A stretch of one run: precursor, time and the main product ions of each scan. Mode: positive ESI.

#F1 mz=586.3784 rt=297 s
m/z | Rel. Int.
159.0791 | 1252
182.0924 | 1532
266.2151 | 1493
284.2148 | 2362
303.1589 | 1915
335.2303 | 4995
336.2310 | 1157
353.2420 | 6943
354.2429 | 1381
371.2527 | 1460
424.2818 | 5698
425.2794 | 1324
442.2891 | 8115
443.2869 | 1667
513.3300 | 10000
514.3251 | 4221
515.3325 | 1229
586.3760 | 4207

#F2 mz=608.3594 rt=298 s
m/z | Rel. Int.
90.0550 | 485
182.0764 | 500
209.0826 | 424
213.1293 | 523
230.1206 | 622
250.1118 | 440
266.2160 | 402
339.1510 | 387
346.1233 | 432
349.1115 | 417
365.2266 | 629
477.2780 | 379
535.2665 | 515
579.3336 | 432
588.4109 | 417
589.4017 | 478
590.3401 | 660
608.3677 | 10000

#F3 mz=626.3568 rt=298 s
m/z | Rel. Int.
116.0739 | 6735
197.0010 | 2444
233.0745 | 3912
248.9052 | 3205
261.0821 | 2934
279.2401 | 2444
283.1392 | 4020
294.2172 | 3042
317.2060 | 3912
383.2296 | 2444
412.9101 | 3042
464.2724 | 2717
572.3292 | 3259
590.3530 | 5271
607.3790 | 2988
608.3398 | 7444
623.0290 | 10000
624.3254 | 3151

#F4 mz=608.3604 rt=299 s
m/z | Rel. Int.
117.0742 | 409
147.1009 | 422
229.1562 | 382
234.1329 | 462
240.1338 | 375
277.1328 | 362
319.2329 | 395
335.2377 | 770
353.2367 | 475
418.2798 | 502
500.3260 | 556
508.2742 | 402
578.3412 | 435
590.3491 | 1219
591.3702 | 804
592.3666 | 623
605.3566 | 435
608.3583 | 10000

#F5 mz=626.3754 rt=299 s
m/z | Rel. Int.
201.1530 | 4752
235.1429 | 4752
265.9444 | 5148
297.1434 | 5840
322.1718 | 5048
326.1992 | 5544
333.9427 | 6532
341.2437 | 5344
344.1632 | 7228
346.1409 | 7624
382.2325 | 5148
414.0964 | 6832
415.9802 | 7624
542.0111 | 4752
572.2298 | 6236
608.3587 | 10000
609.3580 | 5644
624.3470 | 4852

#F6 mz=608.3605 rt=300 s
m/z | Rel. Int.
116.0708 | 384
211.0773 | 390
219.0979 | 361
253.0821 | 356
263.2180 | 316
295.1313 | 474
309.2083 | 361
327.1459 | 333
344.2149 | 367
395.2188 | 395
438.2800 | 356
473.3145 | 373
578.3484 | 299
590.2617 | 401
590.3470 | 723
591.3275 | 367
592.3711 | 440
608.3662 | 10000

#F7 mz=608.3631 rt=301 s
m/z | Rel. Int.
191.0892 | 520
229.1531 | 441
238.1169 | 756
244.1192 | 583
261.0601 | 394
264.1446 | 598
315.2099 | 512
325.1525 | 606
393.2295 | 512
458.0102 | 410
460.3132 | 693
491.1504 | 559
509.2742 | 386
581.7859 | 402
590.3580 | 512
591.1445 | 464
600.8116 | 606
608.3625 | 10000

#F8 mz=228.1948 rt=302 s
m/z | Rel. Int.
95.0735 | 1704
103.0824 | 1668
116.0733 | 963
119.0728 | 2520
141.0973 | 1408
147.1105 | 2408
167.0604 | 1815
181.0968 | 3928
181.1253 | 1704
193.1807 | 2779
199.0850 | 1408
209.1839 | 1927
211.1029 | 1741
224.8058 | 667
228.1947 | 10000

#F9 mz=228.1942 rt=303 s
m/z | Rel. Int.
121.0789 | 708
155.1433 | 1566
179.1136 | 708
181.0994 | 1400
182.0993 | 798
187.1594 | 828
187.7941 | 723
209.0879 | 617
209.1847 | 738
211.0134 | 663
211.0978 | 2319
213.1743 | 813
213.1986 | 813
228.1938 | 10000

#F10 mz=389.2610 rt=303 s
m/z | Rel. Int.
111.0415 | 1247
126.0528 | 1698
157.0629 | 1353
193.0946 | 1486
244.1209 | 1141
256.2197 | 2307
259.1155 | 1512
284.2200 | 10000
285.2273 | 1592
286.2283 | 2148
337.0829 | 1141
352.1266 | 1379
353.2401 | 1326
354.2279 | 1300
355.2311 | 1406
371.2794 | 2917
372.1672 | 1486
387.2219 | 1167

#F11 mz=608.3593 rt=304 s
m/z | Rel. Int.
85.0284 | 1162
103.0802 | 1332
133.1054 | 1816
203.0947 | 1066
325.1413 | 1089
334.9684 | 1138
340.1198 | 1187
360.9767 | 1066
376.1681 | 1041
378.1504 | 1259
419.0472 | 1428
493.2201 | 1501
579.3615 | 1187
584.0813 | 1066
590.3672 | 1840
592.2583 | 1428
592.3467 | 1211
608.3668 | 10000

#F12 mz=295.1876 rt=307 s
m/z | Rel. Int.
85.0280 | 1528
139.1141 | 1412
159.0763 | 1915
175.1118 | 1064
195.1669 | 1160
196.1676 | 1238
221.0833 | 1122
221.1162 | 3945
222.1278 | 1644
233.1092 | 1083
238.1586 | 1470
239.1277 | 2495
246.0942 | 1180
275.1877 | 1238
276.1570 | 1141
279.1591 | 1432
293.2148 | 10000
295.1844 | 6558

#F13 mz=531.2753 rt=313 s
m/z | Rel. Int.
118.0817 | 2026
119.0836 | 10000
120.0814 | 1130
133.0724 | 1350
135.0896 | 753
211.0660 | 766
229.1564 | 922
243.1042 | 792
263.1291 | 857
281.1369 | 766
324.1718 | 1091
333.1469 | 701
335.1931 | 753
372.1859 | 792
397.1696 | 1299
397.2073 | 1195
415.1849 | 740
531.2772 | 1727

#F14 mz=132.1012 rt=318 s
m/z | Rel. Int.
86.0961 | 4900
132.1035 | 10000

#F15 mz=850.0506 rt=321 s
m/z | Rel. Int.
236.9771 | 956
241.0810 | 942
359.9418 | 1305
431.9489 | 840
439.9908 | 812
543.9587 | 855
563.9763 | 1580
585.9803 | 971
657.5513 | 826
675.7395 | 898
675.9766 | 2043
676.0303 | 1333
712.9886 | 855
806.0622 | 942
807.9962 | 10000
809.0115 | 2942
810.0020 | 797
850.0485 | 5190

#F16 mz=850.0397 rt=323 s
m/z | Rel. Int.
226.9031 | 1063
245.9455 | 1143
248.0078 | 1127
258.9579 | 936
284.1071 | 968
303.0649 | 905
411.9426 | 1349
500.9965 | 1158
514.9264 | 936
543.9462 | 2253
655.9366 | 1127
675.9745 | 1063
676.9774 | 1825
693.9895 | 1000
807.9932 | 10000
808.9361 | 936
808.9933 | 1539
850.0439 | 3967

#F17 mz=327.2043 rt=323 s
m/z | Rel. Int.
163.1211 | 3037
166.8439 | 457
170.1087 | 1075
184.1591 | 1129
187.1163 | 1210
193.1383 | 1559
261.2287 | 618
268.1444 | 1263
281.0488 | 1398
285.2856 | 1344
303.1106 | 914
303.2839 | 1263
305.0422 | 1317
306.0125 | 1344
309.1990 | 1666
323.0313 | 1398
327.2012 | 10000

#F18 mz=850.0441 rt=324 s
m/z | Rel. Int.
266.1870 | 501
299.9268 | 981
319.9379 | 735
339.9355 | 650
357.9528 | 597
433.9191 | 501
523.8311 | 650
543.9695 | 714
618.3182 | 522
635.9727 | 682
655.9819 | 618
656.9820 | 576
675.9459 | 895
675.9700 | 885
677.9553 | 544
808.0026 | 10000
808.9285 | 1311
809.0034 | 981

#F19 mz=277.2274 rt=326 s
m/z | Rel. Int.
172.1102 | 1010
178.0633 | 1197
219.1058 | 1010
233.1372 | 469
277.2285 | 10000

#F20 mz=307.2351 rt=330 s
m/z | Rel. Int.
121.1008 | 1510
177.1348 | 1167
246.1790 | 572
261.2368 | 1213
262.2320 | 366
264.1765 | 892
289.2211 | 5078
290.2138 | 1625
290.2404 | 755
307.2371 | 10000

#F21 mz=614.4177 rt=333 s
m/z | Rel. Int.
111.1184 | 1733
159.0746 | 2106
250.0834 | 1672
268.1360 | 2013
312.2538 | 2167
363.2548 | 6191
381.2746 | 4087
399.2831 | 1888
406.3049 | 2167
452.3192 | 3560
454.3077 | 2198
470.3202 | 4087
541.3594 | 10000
542.3752 | 1826
558.2033 | 1765
598.4251 | 1981
599.4186 | 1765
614.4181 | 2786

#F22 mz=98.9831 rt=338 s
m/z | Rel. Int.
98.9581 | 1672
98.9848 | 10000

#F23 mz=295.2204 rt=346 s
m/z | Rel. Int.
87.0450 | 1509
136.9071 | 1361
175.0475 | 1272
180.0689 | 1154
221.1160 | 4380
253.9020 | 1538
274.0792 | 1301
275.2631 | 1982
277.1800 | 1598
278.0477 | 1301
293.2513 | 1686
295.2196 | 10000

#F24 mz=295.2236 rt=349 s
m/z | Rel. Int.
163.1130 | 909
195.1353 | 1428
229.1939 | 623
235.0419 | 961
247.9984 | 1065
255.2350 | 598
270.9279 | 1324
277.1827 | 2208
279.2329 | 1013
293.1992 | 1169
295.2246 | 10000

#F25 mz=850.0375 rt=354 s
m/z | Rel. Int.
195.9960 | 769
213.9764 | 937
225.9251 | 895
299.9348 | 714
359.0213 | 881
388.9836 | 1427
444.9091 | 867
480.9847 | 1035
543.9414 | 1175
565.9626 | 741
655.9662 | 881
675.9114 | 657
675.9670 | 909
807.8604 | 2112
807.9304 | 2448
807.9835 | 10000
809.0128 | 1427
850.0432 | 3721

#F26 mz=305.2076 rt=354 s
m/z | Rel. Int.
134.0158 | 1232
157.1201 | 1208
206.9541 | 1445
219.1720 | 1375
305.2099 | 10000

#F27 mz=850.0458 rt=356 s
m/z | Rel. Int.
245.8783 | 914
247.9478 | 846
267.0156 | 981
307.9704 | 897
319.9237 | 1133
329.9722 | 981
429.1233 | 1083
451.9584 | 1201
464.0923 | 897
543.9409 | 1793
675.9712 | 1573
694.0045 | 981
807.9075 | 1827
808.0002 | 10000
808.4594 | 1049
808.8427 | 1117
809.0048 | 1404
850.0452 | 3943

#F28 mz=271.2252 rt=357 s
m/z | Rel. Int.
113.0765 | 801
162.1311 | 668
171.1283 | 768
176.0609 | 668
206.1914 | 952
207.2070 | 918
211.1414 | 1620
214.0869 | 985
225.2028 | 551
225.2178 | 952
227.1923 | 684
235.1835 | 1018
235.2723 | 284
253.2146 | 1302
271.2218 | 10000

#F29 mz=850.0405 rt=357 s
m/z | Rel. Int.
166.9959 | 1288
175.9501 | 1020
225.8919 | 1002
315.1887 | 1180
328.0006 | 1020
359.9400 | 1610
391.9371 | 1180
414.8019 | 1038
431.9505 | 1234
471.9841 | 1038
563.9647 | 1736
675.9795 | 2646
677.9949 | 1109
695.9962 | 1199
808.0012 | 10000
808.9370 | 1646
809.0002 | 2808
850.0449 | 5132

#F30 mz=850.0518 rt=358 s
m/z | Rel. Int.
156.9917 | 571
205.0709 | 560
245.9410 | 851
248.9109 | 1142
256.9621 | 571
268.9129 | 594
319.9289 | 1500
340.9138 | 672
359.9698 | 660
451.9362 | 616
452.9494 | 706
618.7234 | 616
635.9537 | 582
655.9805 | 806
675.9562 | 717
808.0013 | 10000
809.0208 | 1478
850.0579 | 1959

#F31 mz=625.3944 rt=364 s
m/z | Rel. Int.
199.0719 | 559
274.9287 | 503
280.8343 | 481
282.8495 | 503
289.9253 | 526
303.1495 | 884
323.9622 | 593
325.1357 | 593
377.2051 | 570
440.1464 | 548
470.3243 | 559
539.9971 | 772
553.2911 | 570
621.9696 | 492
622.0374 | 906
623.0048 | 1141
623.4585 | 526
625.3915 | 10000

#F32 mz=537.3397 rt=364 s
m/z | Rel. Int.
117.0896 | 311
163.0731 | 886
212.9115 | 1166
215.0861 | 638
295.1281 | 638
299.8918 | 529
306.8129 | 638
460.1272 | 420
460.1559 | 296
494.1924 | 358
501.1181 | 762
533.5659 | 358
537.3398 | 10000

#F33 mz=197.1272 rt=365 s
m/z | Rel. Int.
95.0153 | 310
98.0630 | 1241
140.1315 | 673
153.0674 | 552
169.1242 | 1862
190.9774 | 569
197.1242 | 10000

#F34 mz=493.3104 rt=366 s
m/z | Rel. Int.
184.9723 | 4445
228.0132 | 5000
251.9049 | 4816
271.2200 | 6665
284.8972 | 4073
311.2182 | 10000
315.0620 | 7592
340.2102 | 8890
369.0741 | 7408
453.0137 | 5555
459.1230 | 7780

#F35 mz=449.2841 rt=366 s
m/z | Rel. Int.
199.0994 | 1870
204.0563 | 1077
385.1583 | 1133
418.9706 | 1133
437.2136 | 538
447.2817 | 1274
449.2861 | 10000

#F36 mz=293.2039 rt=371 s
m/z | Rel. Int.
161.0527 | 1173
293.2059 | 10000

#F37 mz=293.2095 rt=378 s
m/z | Rel. Int.
169.1326 | 1041
233.1016 | 1781
251.1673 | 1151
265.1644 | 850
269.1146 | 1918
274.0286 | 1343
274.8735 | 521
291.2996 | 1288
293.2114 | 10000

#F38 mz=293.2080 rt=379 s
m/z | Rel. Int.
160.0542 | 370
217.1254 | 678
293.2053 | 10000

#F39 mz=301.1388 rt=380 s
m/z | Rel. Int.
115.0756 | 9526
125.1025 | 10000
153.1326 | 6190
195.1687 | 5237
202.8370 | 7620
247.2369 | 5715
253.0818 | 6668
266.2513 | 3334
283.2583 | 6668
299.0677 | 5395

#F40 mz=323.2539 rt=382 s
m/z | Rel. Int.
191.1828 | 2247
196.0225 | 1550
206.8911 | 1013
265.2074 | 1425
282.8514 | 475
321.2288 | 1677
321.2585 | 1993
323.2516 | 10000

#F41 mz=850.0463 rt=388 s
m/z | Rel. Int.
209.1290 | 1198
227.9147 | 925
249.0558 | 1016
285.0631 | 980
320.9260 | 1089
346.0813 | 908
349.0417 | 998
359.0116 | 998
370.9705 | 998
376.2551 | 998
457.9543 | 1216
506.2597 | 1379
543.9622 | 1180
583.9473 | 1107
808.0018 | 10000
808.9756 | 1652
809.0010 | 1670
850.0427 | 6787

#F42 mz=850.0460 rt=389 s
m/z | Rel. Int.
230.9239 | 1129
245.9428 | 1327
295.9810 | 1129
316.8228 | 1084
365.0280 | 1460
400.1529 | 1084
449.9527 | 1106
461.0004 | 1084
563.9755 | 1482
606.0970 | 1172
643.2169 | 1261
675.9878 | 3872
695.9996 | 1084
740.0469 | 1460
807.7812 | 1261
808.0065 | 10000
809.0189 | 1482
850.0475 | 5532

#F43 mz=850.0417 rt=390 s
m/z | Rel. Int.
226.9421 | 950
237.9702 | 912
246.9112 | 1730
308.7705 | 931
311.1559 | 1179
317.9385 | 1083
319.9310 | 1083
439.7365 | 875
467.1651 | 950
503.1854 | 1027
550.2510 | 1122
675.9753 | 1160
677.0040 | 1216
705.9330 | 1388
807.9336 | 2720
808.0096 | 10000
808.9942 | 3916
850.0541 | 5132

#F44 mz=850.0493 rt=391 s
m/z | Rel. Int.
216.9584 | 974
232.9380 | 785
245.9009 | 801
256.9612 | 706
289.9384 | 691
299.9248 | 1382
319.9146 | 848
348.9639 | 989
359.9228 | 1146
371.9654 | 864
419.9821 | 1068
430.9414 | 832
461.0091 | 911
486.9226 | 1005
675.9635 | 1224
677.9547 | 691
808.0022 | 10000
809.0201 | 2041

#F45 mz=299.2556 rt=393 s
m/z | Rel. Int.
109.1057 | 4622
111.0954 | 4436
112.1203 | 4905
113.0973 | 4436
130.0796 | 4527
135.1189 | 4527
139.1049 | 6415
141.1272 | 8964
158.0051 | 5000
167.1063 | 5189
175.1525 | 5189
189.1636 | 4905
193.1554 | 4905
201.1179 | 4342
236.2390 | 5567
259.2469 | 4247
263.2323 | 7640
281.2440 | 10000

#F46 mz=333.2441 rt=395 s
m/z | Rel. Int.
91.0587 | 9519
97.0977 | 10000
138.8916 | 5967
138.9054 | 4195
308.9030 | 5810
331.3354 | 2420

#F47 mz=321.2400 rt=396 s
m/z | Rel. Int.
205.1057 | 10000
262.0916 | 3772
284.2634 | 8111
284.8741 | 9246
313.9908 | 2453
317.0992 | 7170

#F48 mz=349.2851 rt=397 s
m/z | Rel. Int.
124.0888 | 5145
138.9095 | 4257
271.0535 | 4455
279.0417 | 3366
290.0749 | 4157
298.9934 | 6138
303.0762 | 3366
303.2792 | 2871
331.2697 | 10000
332.2482 | 4851
332.2832 | 2871
332.9436 | 5246

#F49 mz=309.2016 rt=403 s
m/z | Rel. Int.
164.0307 | 1282
191.0628 | 1794
253.1841 | 2417
253.2402 | 659
261.2154 | 1318
293.1768 | 1758
307.2325 | 1978
309.2017 | 10000

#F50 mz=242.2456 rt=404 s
m/z | Rel. Int.
129.0672 | 659
171.0764 | 602
242.2448 | 10000

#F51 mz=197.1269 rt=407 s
m/z | Rel. Int.
169.1290 | 1915
172.9737 | 341
179.1099 | 766
197.1249 | 10000

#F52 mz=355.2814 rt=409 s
m/z | Rel. Int.
125.0810 | 2040
136.0588 | 2107
138.9053 | 1772
179.1660 | 468
222.0548 | 1438
289.0611 | 1070
295.2804 | 1705
295.9484 | 602
313.2721 | 1740
314.3036 | 970
327.0778 | 1104
331.2975 | 3411
339.2480 | 1237
355.2782 | 10000

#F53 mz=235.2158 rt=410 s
m/z | Rel. Int.
207.1878 | 991
210.9251 | 1190
235.2135 | 10000

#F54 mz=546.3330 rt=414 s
m/z | Rel. Int.
183.0795 | 1007
210.8195 | 730
215.0130 | 686
262.9919 | 934
263.0463 | 3606
264.0463 | 1168
319.1091 | 3066
320.1203 | 1752
348.2675 | 891
375.1678 | 5342
376.1800 | 1562
431.2285 | 5049
487.2945 | 10000
488.1764 | 1095
488.2351 | 1080
488.2961 | 4395
489.3004 | 759
509.2997 | 715

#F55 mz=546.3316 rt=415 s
m/z | Rel. Int.
164.9284 | 1122
233.0616 | 1360
262.9864 | 1742
263.0435 | 4487
264.0445 | 1241
305.2477 | 1002
319.0778 | 1289
319.1039 | 3459
320.1111 | 1002
375.1669 | 6445
431.1513 | 1527
431.2248 | 4463
432.1727 | 1360
487.2983 | 10000
488.2289 | 1384
488.2747 | 3054
506.3085 | 1694
526.9801 | 1217

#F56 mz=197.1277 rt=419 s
m/z | Rel. Int.
141.1396 | 474
153.0746 | 446
169.1073 | 474
179.1059 | 363
197.1315 | 10000

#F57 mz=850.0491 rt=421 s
m/z | Rel. Int.
173.9931 | 1120
245.9342 | 1772
254.9670 | 1027
292.2841 | 1073
297.9389 | 840
319.9325 | 1011
523.9702 | 871
543.9624 | 1648
547.3479 | 809
583.9704 | 855
584.9083 | 995
640.8974 | 1058
655.9658 | 1322
675.9826 | 3281
696.0073 | 1166
807.8911 | 886
807.9941 | 10000
809.0072 | 980

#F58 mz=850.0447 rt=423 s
m/z | Rel. Int.
175.9827 | 1262
245.9358 | 1029
246.9155 | 1010
296.8938 | 1107
360.9334 | 1378
413.2007 | 971
447.9359 | 912
482.0022 | 1340
543.9583 | 893
590.5791 | 1107
675.9575 | 874
676.6392 | 1165
695.9668 | 1417
808.0048 | 10000
809.0049 | 1903
810.0209 | 1340
847.0099 | 1146
850.0443 | 4058

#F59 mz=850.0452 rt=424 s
m/z | Rel. Int.
232.9216 | 837
245.9382 | 1216
271.9641 | 1406
286.9861 | 760
319.8858 | 856
339.9330 | 684
451.9632 | 760
471.9571 | 1787
584.9699 | 970
675.8934 | 894
675.9843 | 1160
684.9018 | 912
807.9942 | 10000
808.9490 | 817
809.0150 | 3860
810.0167 | 1027
847.0244 | 703
850.0436 | 4678

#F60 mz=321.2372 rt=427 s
m/z | Rel. Int.
279.8576 | 1205
321.2377 | 10000

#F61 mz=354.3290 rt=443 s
m/z | Rel. Int.
81.0619 | 1931
83.0865 | 2152
95.0901 | 1900
98.1033 | 2057
111.0779 | 2849
153.1611 | 2057
175.1543 | 1867
195.1298 | 1867
195.1776 | 2089
207.1662 | 2311
212.2039 | 5411
217.1874 | 2152
226.2136 | 1900
228.1985 | 6396
319.3017 | 7849
331.3033 | 10000
336.3272 | 8927
337.3192 | 2057

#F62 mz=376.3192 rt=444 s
m/z | Rel. Int.
133.0587 | 803
227.2309 | 1099
335.8907 | 770
376.3147 | 10000

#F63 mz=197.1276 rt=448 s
m/z | Rel. Int.
80.9476 | 644
141.1383 | 717
169.0899 | 864
169.1271 | 220
180.0969 | 761
197.1256 | 10000

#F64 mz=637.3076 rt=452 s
m/z | Rel. Int.
84.9363 | 1884
194.2170 | 1399
239.0449 | 1018
269.0388 | 1171
277.0886 | 1450
337.0237 | 3767
338.0313 | 1755
338.1476 | 1247
367.2849 | 1196
393.0765 | 1934
435.3480 | 1221
469.0834 | 1171
525.1717 | 4631
526.1831 | 1654
581.2413 | 7734
582.2437 | 3638
583.2470 | 1323
637.3014 | 10000

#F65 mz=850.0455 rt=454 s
m/z | Rel. Int.
228.8918 | 1100
236.9451 | 1125
243.9346 | 1714
246.9115 | 997
270.7794 | 1049
299.8987 | 1125
318.9171 | 1023
319.9483 | 972
427.9464 | 1254
431.9606 | 1279
676.0156 | 1202
695.9805 | 1458
789.9991 | 1432
807.9088 | 1049
807.9988 | 9795
809.0205 | 2532
810.0071 | 1177
850.0522 | 10000

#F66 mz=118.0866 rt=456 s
m/z | Rel. Int.
118.0860 | 10000
118.4282 | 448

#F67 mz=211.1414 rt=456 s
m/z | Rel. Int.
86.0941 | 4032
98.0598 | 10000
184.1555 | 4807

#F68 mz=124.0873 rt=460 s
m/z | Rel. Int.
124.0163 | 919
124.0632 | 1581
124.0865 | 10000

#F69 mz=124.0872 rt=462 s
m/z | Rel. Int.
123.0816 | 1683
124.0346 | 1857
124.0861 | 10000

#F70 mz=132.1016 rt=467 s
m/z | Rel. Int.
86.0973 | 3557
132.0997 | 10000

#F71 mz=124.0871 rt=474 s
m/z | Rel. Int.
107.0800 | 1781
124.0865 | 10000

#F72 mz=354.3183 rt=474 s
m/z | Rel. Int.
85.0531 | 1815
97.0971 | 2229
123.1149 | 1083
235.2082 | 1528
289.1904 | 1625
297.2620 | 1656
313.2927 | 828
313.3231 | 828
315.2821 | 1146
331.2583 | 1306
331.2972 | 10000
332.3116 | 2325
336.3250 | 1338

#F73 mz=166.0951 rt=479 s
m/z | Rel. Int.
120.0597 | 3564
120.0821 | 5347
124.0849 | 10000

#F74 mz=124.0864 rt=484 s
m/z | Rel. Int.
123.0887 | 1274
123.9533 | 661
124.0866 | 10000
124.1384 | 387

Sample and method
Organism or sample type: Staphylococcus succinus
MS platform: maXis
Preparation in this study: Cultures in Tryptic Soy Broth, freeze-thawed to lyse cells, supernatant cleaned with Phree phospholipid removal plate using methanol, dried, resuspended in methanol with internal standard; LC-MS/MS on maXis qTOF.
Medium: Tryptic Soy Broth
Setting: healthy human skin isolate
Extract: methanol
Material: bacterial culture supernatant extract
Data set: Staphylococcus healthy skin isolates
